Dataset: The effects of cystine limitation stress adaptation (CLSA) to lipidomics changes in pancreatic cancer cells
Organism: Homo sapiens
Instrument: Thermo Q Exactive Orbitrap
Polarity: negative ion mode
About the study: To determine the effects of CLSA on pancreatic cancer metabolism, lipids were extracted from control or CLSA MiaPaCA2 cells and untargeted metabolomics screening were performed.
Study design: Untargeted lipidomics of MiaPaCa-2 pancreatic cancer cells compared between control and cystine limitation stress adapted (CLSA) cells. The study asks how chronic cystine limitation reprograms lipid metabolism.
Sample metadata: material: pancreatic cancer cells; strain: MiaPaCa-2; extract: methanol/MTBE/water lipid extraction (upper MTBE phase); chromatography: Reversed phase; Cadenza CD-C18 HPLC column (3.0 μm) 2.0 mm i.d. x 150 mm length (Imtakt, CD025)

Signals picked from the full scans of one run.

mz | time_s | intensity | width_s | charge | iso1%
421.2086 | 1395 | 1.1e5 | 50 | - | -
477.1983 | 1395 | 9.6e4 | 17 | - | -
260.1222 | 1395 | 9.4e4 | 20 | - | -
436.1919 | 1395 | 8.9e4 | 52 | - | -
503.2500 | 1395 | 8.6e4 | 27 | - | -
319.0027 | 1395 | 8.4e4 | 23 | - | -
160.9771 | 1395 | 8.1e4 | 33 | - | -
832.6120 | 1395 | 7.6e4 | 17 | - | -
870.6652 | 1399 | 4.0e5 | 17 | 1 | 48
680.5803 | 1399 | 2.8e5 | 23 | - | -
1204.7956 | 1399 | 2.1e5 | 17 | 1 | 62
846.6784 | 1399 | 2.0e5 | 17 | - | -
178.9786 | 1399 | 1.4e5 | 50 | - | -
644.5965 | 1399 | 1.1e5 | 22 | - | -
149.0253 | 1399 | 1.1e5 | 78 | - | -
207.9319 | 1399 | 9.8e4 | 65 | - | -
505.2660 | 1399 | 8.6e4 | 53 | - | -
433.0485 | 1399 | 8.1e4 | 43 | - | -
172.0988 | 1399 | 7.9e4 | 27 | - | -
333.1560 | 1402 | 2.5e5 | 66 | - | -
928.6320 | 1402 | 1.6e5 | 13 | - | -
359.1354 | 1402 | 1.2e5 | 45 | - | -
387.2032 | 1402 | 1.2e5 | 65 | - | -
301.0931 | 1402 | 1.2e5 | 26 | - | -
211.0983 | 1402 | 1.1e5 | 75 | - | -
549.2550 | 1402 | 1.1e5 | 36 | - | -
732.6172 | 1402 | 1.1e5 | 17 | 1 | 67
203.0345 | 1402 | 1.1e5 | 23 | - | -
501.0362 | 1402 | 8.6e4 | 27 | - | -
415.1980 | 1402 | 8.2e4 | 59 | - | -
363.1302 | 1402 | 7.9e4 | 33 | - | -
449.0240 | 1402 | 7.3e4 | 33 | - | -
443.1929 | 1402 | 5.8e4 | 40 | - | -
874.6377 | 1405 | 5.9e5 | 18 | 1 | 49
912.6759 | 1405 | 3.8e5 | 22 | 1 | 67
479.2141 | 1405 | 2.5e5 | 46 | - | -
391.1980 | 1405 | 2.1e5 | 58 | - | -
845.6844 | 1405 | 1.9e5 | 13 | - | -
716.6241 | 1405 | 1.8e5 | 29 | - | -
253.1449 | 1405 | 1.6e5 | 75 | - | -
459.2242 | 1405 | 1.2e5 | 52 | - | -
291.1453 | 1405 | 1.0e5 | 40 | - | -
894.9506 | 1405 | 9.7e4 | 13 | - | -
465.2349 | 1405 | 9.0e4 | 10 | - | -
351.0090 | 1405 | 8.9e4 | 56 | - | -
225.1139 | 1405 | 8.5e4 | 78 | - | -
521.2243 | 1405 | 8.4e4 | 23 | - | -
447.0277 | 1405 | 7.5e4 | 63 | - | -
273.1345 | 1409 | 4.1e5 | 239 | - | -
213.0775 | 1409 | 2.2e5 | 178 | - | -
297.2439 | 1409 | 1.6e5 | 154 | - | -
808.6231 | 1409 | 1.6e5 | 23 | - | -
357.1560 | 1409 | 1.5e5 | 62 | - | -
535.2404 | 1409 | 1.4e5 | 23 | - | -
401.1824 | 1409 | 1.3e5 | 62 | - | -
243.1605 | 1409 | 1.3e5 | 42 | - | -
505.2292 | 1409 | 1.2e5 | 82 | - | -
389.1458 | 1409 | 1.1e5 | 62 | - | -
189.0777 | 1409 | 1.1e5 | 55 | - | -
655.5655 | 1412 | 2.4e5 | 8 | - | -
239.1295 | 1412 | 2.0e5 | 11 | - | -
319.1039 | 1412 | 9.8e4 | 45 | - | -
830.5963 | 1414 | 2.8e5 | 16 | 1 | 63
214.4236 | 1414 | 8.0e4 | 9 | - | -
275.1502 | 1414 | 6.9e4 | 55 | - | -
211.1347 | 1414 | 6.5e4 | 84 | - | -
162.0207 | 1414 | 6.5e4 | 49 | - | -
1042.7466 | 1416 | 3.9e5 | 12 | 1 | 55
858.5995 | 1416 | 2.8e5 | 9 | - | -
832.6480 | 1416 | 2.5e5 | 19 | 1 | 69
847.6532 | 1416 | 2.4e5 | 12 | - | -
445.2084 | 1416 | 1.7e5 | 16 | - | -
274.1015 | 1416 | 5.9e4 | 49 | - | -
874.6731 | 1418 | 3.6e5 | 12 | - | -
993.6574 | 1418 | 2.4e5 | 19 | 1 | 47
257.1398 | 1418 | 1.9e5 | 35 | - | -
387.0268 | 1418 | 1.8e5 | 45 | - | -
461.2398 | 1418 | 1.7e5 | 49 | - | -
472.8822 | 1418 | 1.2e5 | 26 | - | -
186.0861 | 1418 | 6.2e4 | 35 | - | -
866.5955 | 1421 | 2.7e5 | 13 | 1 | 68
299.1141 | 1421 | 2.3e5 | 85 | - | -
696.6188 | 1421 | 2.1e5 | 19 | - | -
447.1882 | 1421 | 2.0e5 | 75 | - | -
146.0550 | 1421 | 1.5e5 | 22 | - | -
402.0072 | 1421 | 1.1e5 | 29 | - | -
431.2293 | 1421 | 1.1e5 | 45 | - | -
287.1503 | 1421 | 1.0e5 | 19 | - | -
429.1774 | 1421 | 1.0e5 | 29 | - | -
144.0676 | 1421 | 9.3e4 | 25 | - | -
263.0773 | 1421 | 6.6e4 | 65 | - | -
461.2035 | 1424 | 1.6e5 | 41 | - | -
519.2451 | 1424 | 1.4e5 | 81 | - | -
253.1085 | 1424 | 8.5e4 | 120 | - | -
291.1453 | 1424 | 8.3e4 | 74 | - | -
517.2293 | 1424 | 7.8e4 | 30 | - | -
297.9593 | 1424 | 7.1e4 | 26 | - | -
433.0125 | 1424 | 6.4e4 | 30 | - | -
257.1763 | 1424 | 6.3e4 | 36 | - | -
345.1561 | 1427 | 3.6e5 | 290 | - | -
780.5969 | 1427 | 3.4e5 | 13 | - | -
255.0878 | 1427 | 1.8e5 | 97 | - | -
223.0205 | 1427 | 1.3e5 | 185 | - | -
299.1503 | 1427 | 1.2e5 | 29 | - | -
459.1874 | 1427 | 1.1e5 | 39 | - | -
489.2350 | 1427 | 8.1e4 | 22 | - | -
371.1718 | 1427 | 6.8e4 | 32 | - | -
517.2656 | 1427 | 6.2e4 | 17 | - | -
327.1455 | 1427 | 6.2e4 | 74 | - | -
231.0515 | 1427 | 6.0e4 | 26 | - | -
419.1931 | 1431 | 4.9e5 | 184 | - | -
435.1880 | 1431 | 4.1e5 | 213 | - | -
1058.7012 | 1431 | 3.9e5 | 13 | - | -
666.6062 | 1431 | 3.2e5 | 17 | 1 | 50
303.1089 | 1431 | 3.2e5 | 172 | - | -
331.1404 | 1431 | 2.8e5 | 170 | - | -
359.1717 | 1431 | 2.8e5 | 24 | - | -
407.1931 | 1431 | 2.7e5 | 127 | - | -
742.5786 | 1431 | 2.4e5 | 17 | 1 | 60
261.0981 | 1431 | 2.3e5 | 78 | - | -
770.6120 | 1431 | 1.7e5 | 10 | - | -
491.2140 | 1431 | 1.6e5 | 30 | - | -
423.1880 | 1431 | 1.5e5 | 29 | - | -
533.2602 | 1431 | 1.1e5 | 17 | - | -
419.1566 | 1431 | 1.1e5 | 62 | - | -
938.6915 | 1431 | 1.1e5 | 32 | - | -
385.1510 | 1431 | 1.1e5 | 82 | - | -
255.1606 | 1431 | 5.4e4 | 20 | - | -
844.6512 | 1434 | 5.5e5 | 13 | - | -
954.7331 | 1434 | 5.0e5 | 13 | - | -
375.1667 | 1434 | 4.6e5 | 98 | - | -
808.6676 | 1434 | 3.8e5 | 13 | - | -
361.1510 | 1434 | 3.7e5 | 201 | 1 | 13
391.1617 | 1434 | 3.5e5 | 95 | - | -
257.1034 | 1434 | 3.3e5 | 247 | - | -
463.2193 | 1434 | 3.2e5 | 92 | - | -
389.1825 | 1434 | 2.8e5 | 108 | - | -
241.1086 | 1434 | 2.7e5 | 244 | - | -
477.2348 | 1434 | 2.5e5 | 92 | - | -
920.6814 | 1434 | 2.4e5 | 23 | - | -
271.1188 | 1434 | 2.4e5 | 154 | - | -
317.1611 | 1434 | 2.4e5 | 79 | - | -
896.6850 | 1434 | 2.4e5 | 17 | 1 | 72
275.1138 | 1434 | 2.3e5 | 78 | - | -
498.7847 | 1434 | 2.3e5 | 36 | - | -
243.1240 | 1434 | 2.3e5 | 150 | - | -
447.2242 | 1434 | 2.3e5 | 130 | - | -
405.1774 | 1434 | 2.0e5 | 219 | - | -
475.2192 | 1434 | 1.9e5 | 45 | - | -
521.2608 | 1434 | 1.9e5 | 71 | - | -
1189.7692 | 1434 | 1.8e5 | 13 | - | -
505.2659 | 1434 | 1.8e5 | 23 | - | -
537.2555 | 1434 | 1.8e5 | 121 | - | -
449.2036 | 1434 | 1.6e5 | 130 | - | -
329.1611 | 1434 | 1.6e5 | 98 | - | -
373.1875 | 1434 | 1.5e5 | 92 | - | -
433.2087 | 1434 | 1.5e5 | 49 | - | -
431.1931 | 1434 | 1.4e5 | 44 | - | -
345.1196 | 1434 | 1.4e5 | 55 | - | -
417.2141 | 1434 | 1.4e5 | 39 | - | -
565.2516 | 1434 | 1.4e5 | 23 | - | -
315.1090 | 1434 | 1.4e5 | 72 | - | -
553.2500 | 1434 | 1.4e5 | 17 | - | -
421.1722 | 1434 | 1.3e5 | 45 | - | -
437.2037 | 1434 | 1.2e5 | 37 | - | -
549.2553 | 1434 | 1.1e5 | 30 | - | -
375.2033 | 1434 | 1.1e5 | 29 | - | -
361.1875 | 1434 | 6.8e4 | 65 | - | -
399.1670 | 1434 | 6.5e4 | 20 | - | -
575.2721 | 1434 | 6.1e4 | 17 | - | -
367.2648 | 1434 | 6.0e4 | 20 | - | -
349.1875 | 1434 | 5.8e4 | 30 | - | -
201.0776 | 1437 | 5.4e5 | 355 | - | -
289.1295 | 1437 | 4.6e5 | 361 | - | -
840.5808 | 1437 | 2.8e5 | 20 | 1 | 47
301.1296 | 1437 | 2.4e5 | 156 | - | -
363.1667 | 1437 | 2.2e5 | 192 | - | -
919.6328 | 1437 | 2.1e5 | 10 | - | -
858.6464 | 1437 | 2.0e5 | 20 | - | -
229.1086 | 1437 | 1.9e5 | 78 | - | -
476.8768 | 1437 | 1.6e5 | 106 | - | -
373.1510 | 1437 | 1.6e5 | 17 | - | -
968.6536 | 1437 | 1.4e5 | 20 | - | -
473.2831 | 1437 | 1.4e5 | 45 | - | -
150.0028 | 1437 | 9.8e4 | 87 | - | -
444.9735 | 1437 | 9.6e4 | 84 | - | -
269.1032 | 1437 | 9.3e4 | 220 | - | -
501.2344 | 1437 | 5.9e4 | 17 | - | -
331.1040 | 1437 | 5.4e4 | 49 | - | -
385.1873 | 1437 | 5.3e4 | 23 | - | -
880.6951 | 1441 | 5.3e5 | 13 | 1 | 65
1192.7967 | 1441 | 3.8e5 | 13 | 1 | 81
830.6111 | 1441 | 1.7e5 | 10 | - | -
890.6703 | 1441 | 1.6e5 | 13 | - | -
433.1722 | 1441 | 1.6e5 | 27 | - | -
305.1610 | 1441 | 1.3e5 | 93 | - | -
313.1297 | 1441 | 1.2e5 | 52 | - | -
335.0142 | 1441 | 8.9e4 | 43 | - | -
331.1767 | 1441 | 8.7e4 | 81 | - | -
341.1610 | 1441 | 8.2e4 | 27 | - | -
1018.7470 | 1444 | 5.3e5 | 17 | 1 | 48
539.7873 | 1444 | 4.8e5 | 36 | - | -
305.1246 | 1444 | 3.3e5 | 200 | - | -
315.1454 | 1444 | 2.6e5 | 231 | - | -
511.7927 | 1444 | 2.2e5 | 27 | - | -
187.9426 | 1444 | 2.0e5 | 20 | - | -
161.0465 | 1444 | 1.8e5 | 55 | - | -
318.1281 | 1444 | 1.4e5 | 106 | - | -
159.1036 | 1444 | 1.2e5 | 39 | - | -
311.9751 | 1444 | 1.2e5 | 147 | - | -
967.6420 | 1444 | 1.2e5 | 13 | - | -
154.9752 | 1444 | 1.1e5 | 23 | - | -
821.6343 | 1444 | 7.8e4 | 20 | - | -
501.0363 | 1444 | 7.7e4 | 68 | - | -
704.6244 | 1447 | 4.9e5 | 13 | 1 | 53
668.5787 | 1447 | 1.6e5 | 20 | - | -
301.0931 | 1447 | 1.3e5 | 13 | - | -
165.0203 | 1447 | 1.1e5 | 36 | - | -
160.0706 | 1447 | 9.1e4 | 74 | - | -
290.1330 | 1447 | 8.4e4 | 63 | - | -
264.9918 | 1447 | 8.2e4 | 72 | - | -
463.1829 | 1447 | 7.7e4 | 49 | - | -
253.0109 | 1447 | 6.4e4 | 58 | - | -
232.9316 | 1451 | 1.9e5 | 20 | - | -
233.9309 | 1451 | 1.2e5 | 30 | - | -
189.9324 | 1451 | 1.1e5 | 43 | - | -
451.1829 | 1451 | 1.0e5 | 78 | - | -
218.9892 | 1451 | 7.2e4 | 23 | - | -
371.0153 | 1451 | 7.1e4 | 40 | - | -
287.0326 | 1451 | 7.0e4 | 36 | - | -
519.0267 | 1451 | 6.7e4 | 43 | - | -
269.1760 | 1451 | 5.3e4 | 20 | - | -
232.0913 | 1451 | 5.2e4 | 30 | - | -
850.6396 | 1454 | 2.7e5 | 20 | 1 | 60
209.0048 | 1454 | 1.7e5 | 81 | - | -
203.0933 | 1454 | 1.3e5 | 166 | - | -
874.6601 | 1454 | 1.2e5 | 23 | - | -
178.9787 | 1454 | 1.1e5 | 74 | - | -
207.9318 | 1454 | 8.9e4 | 33 | - | -
174.0861 | 1454 | 8.7e4 | 49 | - | -
167.0722 | 1454 | 8.2e4 | 154 | - | -
326.9892 | 1454 | 7.0e4 | 49 | - | -
275.1502 | 1454 | 6.9e4 | 99 | - | -
311.2232 | 1454 | 6.1e4 | 84 | - | -
158.9764 | 1457 | 5.1e5 | 20 | - | -
259.1188 | 1457 | 4.9e5 | 244 | - | -
845.6547 | 1457 | 4.6e5 | 17 | - | -
158.9795 | 1457 | 4.5e5 | 278 | - | -
894.3762 | 1457 | 3.6e5 | 13 | 1 | 45
818.6334 | 1457 | 3.2e5 | 13 | 1 | 48
746.5726 | 1457 | 2.5e5 | 13 | - | -
964.6403 | 1457 | 2.2e5 | 13 | - | -
493.2298 | 1457 | 1.9e5 | 97 | - | -
243.0877 | 1457 | 1.9e5 | 81 | - | -
848.3868 | 1457 | 1.8e5 | 13 | - | -
204.9737 | 1457 | 1.7e5 | 13 | - | -
189.0412 | 1457 | 1.6e5 | 23 | - | -
229.0722 | 1457 | 1.5e5 | 74 | - | -
144.9245 | 1457 | 1.3e5 | 30 | - | -
259.9362 | 1457 | 1.3e5 | 40 | - | -
174.0497 | 1457 | 1.1e5 | 30 | - | -
567.2675 | 1457 | 1.0e5 | 61 | - | -
551.2706 | 1457 | 1.0e5 | 33 | - | -
241.0722 | 1457 | 1.0e5 | 55 | - | -
159.0308 | 1457 | 1.0e5 | 13 | - | -
213.0161 | 1457 | 9.5e4 | 68 | - | -
271.0012 | 1457 | 9.2e4 | 53 | - | -
319.0026 | 1457 | 8.7e4 | 90 | - | -
658.5290 | 1461 | 3.1e5 | 13 | - | -
667.5546 | 1461 | 2.9e5 | 16 | - | -
710.6346 | 1461 | 2.4e5 | 13 | - | -
206.9734 | 1461 | 2.3e5 | 204 | - | -
341.0047 | 1461 | 1.9e5 | 112 | - | -
912.5977 | 1461 | 1.8e5 | 13 | - | -
708.6196 | 1461 | 1.8e5 | 13 | - | -
509.2246 | 1461 | 1.6e5 | 59 | - | -
481.2298 | 1461 | 1.5e5 | 84 | - | -
465.2350 | 1461 | 1.3e5 | 39 | - | -
226.9666 | 1461 | 1.3e5 | 52 | - | -
934.5816 | 1461 | 1.0e5 | 13 | - | -
255.1970 | 1461 | 8.9e4 | 45 | - | -
255.2333 | 1461 | 8.6e4 | 100 | - | -
358.9955 | 1461 | 8.3e4 | 39 | - | -
353.0048 | 1461 | 7.8e4 | 52 | - | -
333.0184 | 1464 | 8.7e4 | 49 | - | -
197.9640 | 1464 | 6.4e4 | 48 | - | -
163.0411 | 1464 | 6.1e4 | 20 | - | -
227.0545 | 1464 | 6.0e4 | 42 | - | -
594.9646 | 1464 | 5.4e4 | 56 | - | -
673.4863 | 1464 | 5.2e4 | 43 | - | -
1166.7829 | 1467 | 5.9e5 | 16 | 1 | 68
678.6090 | 1467 | 5.5e5 | 16 | 1 | 49
939.6843 | 1467 | 3.0e5 | 10 | - | -
241.0334 | 1467 | 7.9e4 | 35 | - | -
159.9802 | 1467 | 7.5e4 | 91 | - | -
230.0287 | 1467 | 6.6e4 | 35 | - | -
245.1398 | 1467 | 6.0e4 | 45 | - | -
166.0519 | 1467 | 5.4e4 | 22 | - | -
451.2195 | 1467 | 5.3e4 | 22 | - | -
856.6952 | 1470 | 5.9e5 | 13 | - | -
818.5965 | 1470 | 1.7e5 | 13 | - | -
901.6614 | 1470 | 1.5e5 | 19 | - | -
190.9293 | 1470 | 1.4e5 | 16 | - | -
684.5469 | 1470 | 9.6e4 | 13 | - | -
203.0345 | 1470 | 7.7e4 | 68 | - | -
319.1041 | 1470 | 6.7e4 | 25 | - | -
313.2388 | 1470 | 6.4e4 | 109 | - | -
307.0025 | 1470 | 6.2e4 | 63 | - | -
565.2519 | 1470 | 6.1e4 | 29 | - | -
445.1721 | 1470 | 6.0e4 | 29 | - | -
152.9795 | 1470 | 5.8e4 | 36 | - | -
1036.7578 | 1474 | 3.5e5 | 13 | 1 | 68
225.0774 | 1474 | 7.7e4 | 58 | - | -
503.2503 | 1474 | 7.6e4 | 68 | - | -
503.2139 | 1474 | 6.5e4 | 25 | - | -
547.2396 | 1474 | 5.9e4 | 68 | - | -
494.9701 | 1474 | 5.8e4 | 22 | - | -
321.0184 | 1474 | 5.6e4 | 36 | - | -
331.1038 | 1474 | 5.6e4 | 29 | - | -
487.1809 | 1474 | 5.6e4 | 22 | - | -
443.1548 | 1474 | 5.3e4 | 36 | - | -
563.2726 | 1474 | 5.3e4 | 25 | - | -
591.2672 | 1474 | 5.3e4 | 20 | - | -
401.0060 | 1474 | 5.3e4 | 39 | - | -
650.6122 | 1477 | 6.0e5 | 16 | 1 | 50
316.9484 | 1477 | 4.0e5 | 64 | - | -
384.9360 | 1477 | 1.9e5 | 42 | - | -
873.6839 | 1477 | 1.5e5 | 16 | - | -
914.6517 | 1477 | 1.1e5 | 25 | 1 | 77
452.9235 | 1477 | 1.1e5 | 42 | - | -
146.9670 | 1477 | 1.1e5 | 32 | - | -
421.2088 | 1477 | 1.1e5 | 71 | - | -
332.9223 | 1477 | 8.6e4 | 33 | - | -
264.9345 | 1477 | 7.6e4 | 48 | - | -
431.1560 | 1477 | 7.2e4 | 32 | - | -
265.9508 | 1477 | 6.2e4 | 25 | - | -
191.0145 | 1477 | 6.2e4 | 55 | - | -
261.1344 | 1477 | 6.1e4 | 86 | - | -
159.0083 | 1477 | 5.9e4 | 48 | - | -
247.1190 | 1477 | 5.7e4 | 41 | - | -
544.9663 | 1477 | 5.6e4 | 32 | - | -
343.1769 | 1477 | 5.5e4 | 32 | - | -
478.8738 | 1477 | 5.5e4 | 19 | - | -
436.1917 | 1477 | 5.4e4 | 41 | - | -
866.6713 | 1480 | 4.0e5 | 16 | 1 | 48
624.5971 | 1480 | 1.9e5 | 12 | - | -
838.6402 | 1480 | 9.3e4 | 29 | - | -
333.9387 | 1480 | 7.0e4 | 22 | - | -
257.0058 | 1480 | 6.8e4 | 94 | - | -
287.0328 | 1480 | 6.2e4 | 22 | - | -
247.0011 | 1480 | 6.0e4 | 52 | - | -
225.1139 | 1480 | 5.9e4 | 52 | - | -
199.1348 | 1480 | 5.7e4 | 29 | - | -
533.0423 | 1480 | 5.7e4 | 57 | - | -
263.0774 | 1480 | 5.6e4 | 23 | - | -
376.1701 | 1480 | 5.2e4 | 22 | - | -
833.6802 | 1484 | 5.3e5 | 16 | 1 | 50
784.6282 | 1484 | 5.3e5 | 41 | 1 | 50
728.6450 | 1484 | 4.9e5 | 12 | - | -
964.7091 | 1484 | 3.4e5 | 12 | 1 | 69
1072.7208 | 1484 | 3.0e5 | 12 | - | -
936.6819 | 1484 | 2.9e5 | 12 | - | -
743.6082 | 1484 | 2.3e5 | 19 | - | -
465.1987 | 1484 | 8.3e4 | 49 | - | -
375.2031 | 1484 | 8.2e4 | 25 | - | -
172.0988 | 1484 | 7.5e4 | 87 | - | -
271.1917 | 1484 | 7.4e4 | 65 | - | -
415.0216 | 1484 | 6.7e4 | 45 | - | -
339.0089 | 1484 | 5.9e4 | 45 | - | -
275.0772 | 1484 | 5.7e4 | 48 | - | -
401.1458 | 1484 | 5.1e4 | 35 | - | -
884.6453 | 1486 | 1.4e5 | 12 | - | -
213.0388 | 1486 | 1.2e5 | 80 | - | -
407.1567 | 1486 | 9.2e4 | 84 | - | -
219.0880 | 1486 | 8.2e4 | 87 | - | -
489.1979 | 1486 | 7.8e4 | 91 | - | -
151.0886 | 1486 | 7.5e4 | 44 | - | -
535.5462 | 1486 | 7.4e4 | 38 | - | -
371.1719 | 1486 | 6.7e4 | 25 | - | -
680.6243 | 1489 | 4.5e5 | 16 | 1 | 61
786.6062 | 1489 | 4.0e5 | 16 | - | -
213.1504 | 1489 | 1.0e5 | 112 | - | -
260.1223 | 1489 | 8.6e4 | 41 | - | -
385.0113 | 1489 | 7.2e4 | 41 | - | -
277.1295 | 1489 | 6.2e4 | 104 | - | -
611.2949 | 1489 | 5.5e4 | 35 | - | -
874.6406 | 1493 | 5.9e5 | 10 | - | -
913.6689 | 1493 | 3.3e5 | 13 | - | -
141.0568 | 1493 | 1.2e5 | 51 | - | -
250.1452 | 1493 | 1.1e5 | 115 | - | -
194.0830 | 1493 | 1.0e5 | 38 | - | -
465.0187 | 1493 | 5.9e4 | 41 | - | -
212.9799 | 1493 | 5.5e4 | 54 | - | -
255.1606 | 1493 | 5.3e4 | 38 | - | -
808.6289 | 1496 | 3.6e5 | 16 | 1 | 55
872.6821 | 1496 | 3.3e5 | 12 | - | -
830.6773 | 1496 | 3.2e5 | 12 | - | -
792.6186 | 1496 | 2.3e5 | 12 | - | -
160.9769 | 1496 | 1.7e5 | 12 | - | -
155.0360 | 1496 | 6.9e4 | 125 | - | -
